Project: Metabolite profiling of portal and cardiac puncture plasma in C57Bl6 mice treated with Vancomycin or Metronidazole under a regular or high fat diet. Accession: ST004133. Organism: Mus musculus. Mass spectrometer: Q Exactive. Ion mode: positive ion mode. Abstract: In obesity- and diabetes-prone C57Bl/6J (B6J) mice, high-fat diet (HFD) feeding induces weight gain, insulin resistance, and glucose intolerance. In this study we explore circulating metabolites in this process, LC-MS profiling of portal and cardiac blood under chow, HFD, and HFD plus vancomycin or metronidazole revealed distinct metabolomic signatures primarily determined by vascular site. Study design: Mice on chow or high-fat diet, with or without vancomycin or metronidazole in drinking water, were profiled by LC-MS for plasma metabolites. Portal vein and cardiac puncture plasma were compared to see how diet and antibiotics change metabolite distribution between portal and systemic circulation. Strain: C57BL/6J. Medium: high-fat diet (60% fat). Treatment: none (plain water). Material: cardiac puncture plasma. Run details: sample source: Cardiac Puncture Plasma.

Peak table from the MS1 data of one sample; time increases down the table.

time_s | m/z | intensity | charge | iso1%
348 | 516.191 | 9.0e5 | 1 | 27
348 | 286.308 | 6.5e5 | 1 | 20
348 | 496.204 | 2.9e5 | 1 | 40
348 | 615.175 | 2.4e5 | 1 | 41
348 | 126.054 | 1.8e5 | - | -
348 | 112.050 | 4.7e5 | - | -
348 | 155.081 | 2.5e5 | - | -
348 | 214.252 | 2.1e5 | - | -
349 | 228.267 | 1.9e6 | 1 | 15
349 | 173.091 | 1.1e6 | 1 | 8
349 | 270.313 | 5.4e5 | 1 | 21
349 | 342.370 | 9.2e5 | 1 | 23
349 | 593.438 | 5.8e5 | 2 | 61
349 | 340.391 | 1.1e6 | 1 | 25
349 | 166.071 | 1.1e6 | - | -
349 | 83.060 | 5.4e5 | - | -
349 | 122.096 | 3.6e5 | - | -
349 | 256.262 | 3.5e5 | 1 | 22
350 | 259.200 | 2.2e5 | 1 | 13
350 | 388.251 | 1.8e6 | 1 | 19
350 | 372.240 | 4.8e5 | 1 | 25
350 | 358.365 | 1.9e5 | 1 | 30
351 | 166.071 | 2.1e6 | 1 | 6
351 | 358.225 | 3.8e5 | - | -
352 | 272.256 | 2.4e6 | 1 | 16
352 | 139.049 | 2.1e6 | 1 | 6
352 | 472.272 | 6.0e5 | 1 | 27
352 | 81.017 | 1.8e6 | - | -
352 | 258.277 | 1.2e6 | 1 | 18
352 | 188.053 | 2.1e5 | - | -
352 | 337.209 | 1.7e5 | - | -
353 | 242.282 | 3.3e5 | 1 | 19
353 | 139.049 | 2.0e6 | - | -
353 | 312.360 | 2.0e6 | 1 | 22
353 | 244.077 | 9.3e5 | 1 | 9
353 | 203.051 | 9.2e5 | - | -
353 | 277.087 | 2.2e5 | - | -
353 | 186.221 | 6.7e5 | 1 | 14
353 | 300.287 | 2.5e5 | 1 | 20
353 | 211.043 | 2.2e5 | - | -
353 | 200.236 | 1.6e6 | 1 | 14
353 | 318.277 | 4.1e5 | 1 | 25
353 | 328.318 | 2.1e5 | 1 | 25
354 | 360.110 | 3.7e5 | 1 | 21
354 | 579.422 | 2.6e5 | 2 | 63
354 | 169.075 | 2.4e5 | - | -
354 | 348.323 | 6.6e5 | 1 | 25
355 | 245.184 | 7.6e5 | 1 | 16
355 | 430.386 | 3.4e5 | 1 | 33
355 | 314.339 | 2.1e5 | - | -
356 | 570.116 | 1.3e6 | 1 | 27
356 | 323.194 | 2.8e5 | 1 | 26
356 | 284.329 | 1.4e6 | 1 | 20
356 | 102.127 | 4.9e5 | - | -
356 | 226.142 | 4.2e5 | - | -
356 | 200.091 | 1.9e5 | - | -
356 | 342.137 | 1.8e5 | - | -
356 | 81.017 | 1.6e6 | - | -
356 | 216.031 | 1.1e6 | 1 | 10
356 | 246.093 | 2.1e5 | - | -
356 | 224.111 | 1.9e5 | - | -
357 | 230.246 | 2.3e6 | 1 | 16
357 | 171.148 | 5.0e5 | - | -
357 | 144.981 | 2.0e6 | - | -
357 | 615.450 | 4.8e5 | 2 | 69
358 | 459.199 | 4.3e5 | 1 | 29
358 | 402.355 | 3.0e5 | 1 | 26
358 | 467.168 | 2.6e5 | 1 | 35
358 | 231.169 | 1.8e6 | 1 | 12
358 | 331.037 | 5.1e5 | 1 | 13
358 | 369.136 | 1.7e5 | - | -
359 | 278.246 | 4.3e5 | 1 | 16
359 | 172.205 | 2.3e5 | - | -
359 | 372.344 | 1.8e5 | 1 | 29
359 | 244.225 | 2.3e5 | - | -
359 | 474.253 | 1.7e5 | 1 | 31
359 | 339.204 | 5.5e5 | 1 | 24
359 | 314.303 | 2.5e5 | 1 | 26
360 | 218.047 | 1.3e6 | - | -
360 | 460.237 | 1.8e5 | 1 | 24
360 | 87.055 | 2.6e5 | - | -
360 | 150.054 | 2.5e5 | 1 | 12
360 | 509.157 | 6.0e5 | 1 | 23
360 | 626.153 | 2.3e5 | 1 | 42
360 | 218.156 | 4.3e5 | 1 | 4
361 | 182.984 | 6.4e5 | - | -
361 | 320.292 | 2.3e5 | - | -
361 | 141.958 | 2.2e5 | - | -
361 | 130.151 | 3.2e5 | - | -
361 | 282.046 | 2.5e5 | - | -
362 | 182.189 | 5.2e5 | 1 | 17
362 | 130.060 | 4.5e5 | - | -
362 | 601.435 | 2.8e5 | 2 | 56
362 | 463.813 | 2.7e5 | - | -
362 | 630.164 | 2.5e5 | - | -
362 | 465.811 | 6.6e5 | 1 | 10
362 | 469.807 | 2.3e5 | - | -
363 | 353.220 | 1.8e6 | 1 | 23
363 | 202.215 | 6.2e5 | 1 | 14
363 | 186.221 | 5.2e5 | - | -
